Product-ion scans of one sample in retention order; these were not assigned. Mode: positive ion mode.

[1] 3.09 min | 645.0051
strong (>30%): 350.9149 366.8440 410.9565 423.7428 438.7682 488.9828 494.8324 502.8561 513.8628 518.0089 528.8119 537.8738 541.6295 544.7184 576.8168 582.7576 598.8053 600.2642 608.8093 623.6143 640.8721 641.9872

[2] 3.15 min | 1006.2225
strong (>30%): 644.0121
medium (5-30%): 246.9863 419.1912 528.8324 532.8281 552.0745 598.7180 604.8373 643.9235 645.0161 645.9950 647.9950 724.3043 774.8384 800.9958 812.7133 816.4512 820.7271 824.7885 826.3801 835.9505 846.0047 864.0663 871.0228 879.2378 883.9143 886.9187 896.5163 905.0793 905.5812 919.3845 924.8915 949.2363 950.0055 996.3247 1000.8990

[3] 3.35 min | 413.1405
strong (>30%): 142.9374
medium (5-30%): 86.0685 160.9524 173.1343 203.1835 207.0074 220.9339 227.9513 266.1966 301.0287 301.1400 311.8393 321.2561 371.0067 411.3047
weak (<5%): 80.9508 99.9866 164.9664 222.9373 313.8624 316.6638 370.9154

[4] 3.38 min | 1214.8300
strong (>30%): 204.0902 274.0904 292.0993 1214.8357
medium (5-30%): 126.0526 217.0954 232.0797 275.0985 611.3748 749.0950 878.3290 1012.2040 1068.4762 1150.4325 1154.8018 1161.5540 1162.0875 1168.9728 1170.2192 1176.8678 1178.4451 1182.2943 1185.1626 1186.1831 1200.1100 1211.8018

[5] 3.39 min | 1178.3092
strong (>30%): 126.0535 186.0732 204.0833 274.0888 292.1000
medium (5-30%): 138.0517 167.0317 288.1172 364.1609 563.2576 687.8578 787.5580 936.4932 979.3181 1125.9708 1131.0348 1137.8746 1142.3346 1165.8165 1166.2178 1167.2670 1174.4221 1176.6981 1178.2998

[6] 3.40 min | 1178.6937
strong (>30%): 204.0854 274.0917 292.1053
medium (5-30%): 167.0310 168.0613 186.0738 214.0681 217.0788 275.0940 480.2659 1121.8018 1147.6561 1151.4252 1164.9036 1171.4147 1178.6949

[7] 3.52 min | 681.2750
strong (>30%): 299.1362 429.1624
medium (5-30%): 132.9777 196.0981 206.9948 221.0021 250.0822 281.1051 300.1417 308.1082 364.8190 365.1425 366.9322 372.7409 420.3227 436.7866 451.8418 458.8051 464.7880 476.7512 502.7872 509.1587 522.9059 530.2263 532.9132 560.9598 561.9882 564.7271 609.5010 616.9698 620.9991 633.0486 644.1833 649.2606 665.1606 681.2810

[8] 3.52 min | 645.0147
strong (>30%): 89.0630 159.0292 211.0004 213.1310 219.1351 263.1892 296.8207 298.8604 355.0235 368.7844 431.3169 523.8474 525.8116 526.9349 542.2730 546.2523 564.2338 590.0190 602.9906 603.0400 604.2010 645.0200
medium (5-30%): 198.9020 306.9248 381.8430 413.1310 452.9713 478.8126 523.7757

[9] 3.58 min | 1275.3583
strong (>30%): 226.1187 230.1115 360.1708 656.8264 1171.5869 1200.8373 1214.2700 1214.5767 1223.3090 1223.6626 1225.2938 1242.2950 1245.2889 1272.7532 1273.8250 1275.3507
medium (5-30%): 718.2604 729.2828 929.4872 1176.0745 1178.7719 1185.4480 1203.9546 1213.5106 1240.1758 1254.0559 1267.8876 1268.6774 1270.3674

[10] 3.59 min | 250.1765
strong (>30%): 250.1755
medium (5-30%): 187.1495 190.8444 194.1925 207.0573

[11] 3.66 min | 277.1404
strong (>30%): 277.1386
medium (5-30%): 131.0805 163.1490 194.8589 201.0387
weak (<5%): 275.2714

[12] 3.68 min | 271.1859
strong (>30%): 271.1868
medium (5-30%): 82.9414 135.0411 160.9213 209.9993 214.9151 230.2474 246.9748 255.2069 256.2611 257.2697 268.1130

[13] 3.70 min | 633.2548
strong (>30%): 299.1363 633.2579
medium (5-30%): 205.0968 283.0979 301.1374 315.1326 349.9538 365.1473 427.1447 429.1612
weak (<5%): 186.0885 190.0874 195.0857 201.0991 204.0909 227.1198 238.1227 240.0870 272.1143 290.1209 290.9557 298.1262 300.1352 300.3703 303.1102 309.1121 317.1025 370.8252 399.2160 411.1354 424.8382 470.0124 488.9499 565.2437 615.2753 631.2736

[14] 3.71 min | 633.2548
strong (>30%): 299.1375 633.2551
medium (5-30%): 132.9897 151.1069 175.0345 210.9679 239.1129 255.1126 256.0222 256.1469 271.1433 273.1172 282.1729 284.0964 298.1318 300.1380 311.1386 349.1129 353.2567 355.1671 356.0159 372.8466 409.1497 419.1147 427.1326 429.1657 431.7665 463.8512 593.0159 605.2540
weak (<5%): 210.1089 218.0805 255.0175 317.0999 371.0414 542.2040

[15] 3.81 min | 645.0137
strong (>30%): 211.9910 255.0802 280.0810 299.1389 324.0862 332.1217 341.1051 341.2432 352.8564 362.8894 370.8172 372.9871 392.1311 426.0562 450.8126 464.7587 492.9800 497.8568 508.0686 512.8859 523.9641 524.9067 540.7461 558.8481 558.9320 573.7298 578.0999 579.9537 598.1901 599.2493 602.9351 603.0009 606.3851 622.6611 628.3430 645.0211

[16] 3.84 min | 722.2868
strong (>30%): 299.1384 418.1443
medium (5-30%): 83.0202 172.0707 175.0325 196.0997 216.9234 259.1298 268.1339 283.1067 299.2100 320.9283 398.9363 406.1481 407.1517 409.2083 419.1461 420.1386 436.1575 524.7079 538.0422 557.1201 559.2527 612.9797 616.8653 618.7665 644.0053 658.1889 660.7940 669.3597 676.6619 678.9913 683.6748 704.9517 705.2652 706.2941

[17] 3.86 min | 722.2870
strong (>30%): 299.1360 418.1447 704.2871
medium (5-30%): 104.0522 197.9304 201.0692 223.8767 273.1243 284.1043 294.9339 300.1415 315.1281 333.1747 356.1498 382.0035 384.7150 406.1453 407.1322 419.1456 420.1330 436.1940 452.7662 472.9151 554.9841 600.8951 605.0040 610.9647 613.6420 654.0115 659.5222 660.4020 664.0099 664.7109 682.8389 685.0845 705.2844

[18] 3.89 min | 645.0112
strong (>30%): 141.0149 167.0621 178.8831 225.1148 316.1349 319.2156 345.1516 358.9339 441.9845 477.8803 493.2989 504.6756 506.8176 523.0231 586.8437 645.0127
medium (5-30%): 414.9346 467.2407 520.9943 558.9091 583.6677

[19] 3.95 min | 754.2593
strong (>30%): 299.1357 584.2598 585.2686
medium (5-30%): 199.0179 209.0823 226.9510 286.1288 286.1620 296.2250 299.3471 300.1357 310.1734 317.0859 329.0994 352.9473 359.0469 397.1781 436.8912 438.1311 451.1130 453.1334 468.1258 504.9760 510.8198 560.9050 578.8404 583.0331 593.6917 650.7866 668.2788 669.4706 687.0630 700.7850 737.2454 751.2805 752.4123

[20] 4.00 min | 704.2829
strong (>30%): 644.0157
medium (5-30%): 83.0077 84.9084 100.0474 164.1082 225.8914 269.9143 285.1259 288.1400 299.1257 322.8239 407.1501 413.2798 418.1418 418.9399 462.8650 497.9173 508.7152 549.1259 575.0148 585.2563 632.9861 643.9401 644.9431 645.0066 652.6531 658.0034 702.3915
weak (<5%): 403.8675 420.1436 448.0107 464.8218 601.6976 626.1147 675.2031 704.2880

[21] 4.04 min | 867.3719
strong (>30%): 453.1675 454.1721
medium (5-30%): 129.0979 246.1377 339.1074 455.1615 455.2285 456.1855 540.7903 572.6636 692.7839 696.8030 755.6851
weak (<5%): 140.0640 176.9166 226.9494 245.1747 298.9324 322.9379 327.8550 449.9501 513.0544 530.6613 538.8749 561.1759 565.0236 644.0065 673.8517 683.7919 700.9442 712.8566 716.0051 744.0419 750.9241 799.7443 827.9200

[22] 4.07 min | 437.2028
strong (>30%): 113.9619 172.9914 179.1375 217.0693 231.0807 269.8531 330.9183 332.9362 358.9368 371.2759 397.0399 413.2039 416.6914 416.8383

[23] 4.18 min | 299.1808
strong (>30%): 299.1828
medium (5-30%): 212.1355 253.1761 254.1762 261.2400 281.2118
weak (<5%): 123.1187 193.0863 194.0972 224.9200 253.2554 272.1382

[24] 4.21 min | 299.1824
strong (>30%): 299.1818
medium (5-30%): 86.0580 111.0465 253.1738 254.0261
weak (<5%): 162.9843 265.2141

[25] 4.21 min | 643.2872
strong (>30%): 643.2911
medium (5-30%): 206.8954 239.0136 243.0625 265.0084 269.2271 283.0168 284.9936 299.1407 333.0434 348.0983 350.7337 357.1942 386.2834 392.8416 403.2737 410.3191 460.8727 461.2027 462.5518 463.2134 477.2422 478.7644 481.2308 509.6922 517.6154 579.1995 583.0743 627.2877 641.2799
weak (<5%): 293.2112 337.0810 463.0074 469.1714 522.7378 576.9910

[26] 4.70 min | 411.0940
strong (>30%): 411.0923
medium (5-30%): 221.1162 223.1520 274.1912 289.1082 319.1873 367.1907 371.1640
weak (<5%): 209.0466 212.1251 363.2550 367.9849 373.2283 406.2825

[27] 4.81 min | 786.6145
strong (>30%): 184.0712 786.6098
medium (5-30%): 163.1453 185.0832 223.0387 323.9274 338.8068 343.2253 346.0183 373.1857 374.9642 380.9393 396.7505 460.1596 487.9771 497.3846 500.8548 518.8733 524.3781 535.0757 536.9033 544.4345 582.8995 599.7702 663.8677 667.9760 671.8287 701.9777 731.3348 748.9423 783.0794 784.5677 784.8363
weak (<5%): 322.1398 419.1396 647.0107

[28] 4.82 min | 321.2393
strong (>30%): 321.2372
medium (5-30%): 118.9325 161.0981 178.8964 213.1881 223.1656 283.2375 319.2166

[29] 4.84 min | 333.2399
strong (>30%): 333.2390
medium (5-30%): 109.1002 113.0636 123.0100 149.0594 175.1465 238.8947 240.2663 248.1035 294.1718 311.2013 312.8101 331.1919
weak (<5%): 239.2296

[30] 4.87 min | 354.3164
strong (>30%): 331.3038 354.3168
medium (5-30%): 77.0039 83.0847 95.0143 101.0407 107.0511 117.0718 125.1353 131.0880 135.0128 156.9037 183.1584 213.2008 253.1922 291.2585 293.2006 295.3169 313.2924 313.9024 314.2972 319.2602 332.3050 333.3042 337.2758 349.3101
weak (<5%): 149.1003 309.1307

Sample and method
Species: Homo sapiens
MS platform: maXis
Preparation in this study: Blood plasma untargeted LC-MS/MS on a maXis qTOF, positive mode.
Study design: Human blood plasma was collected over time after a dose of probe drugs (omeprazole, dextromethorphan, caffeine, midazolam) before and after antibiotic treatment to test how the gut microbiome affects drug metabolism. The data also serve to test ion identity networking.
Clinical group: after antibiotics
Method: LC-MS/MS positive mode maXis
Material: blood plasma
Treatment: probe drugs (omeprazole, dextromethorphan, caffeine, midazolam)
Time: 030 min after dosing
Dataset: INN - Drug Metabolism Blood
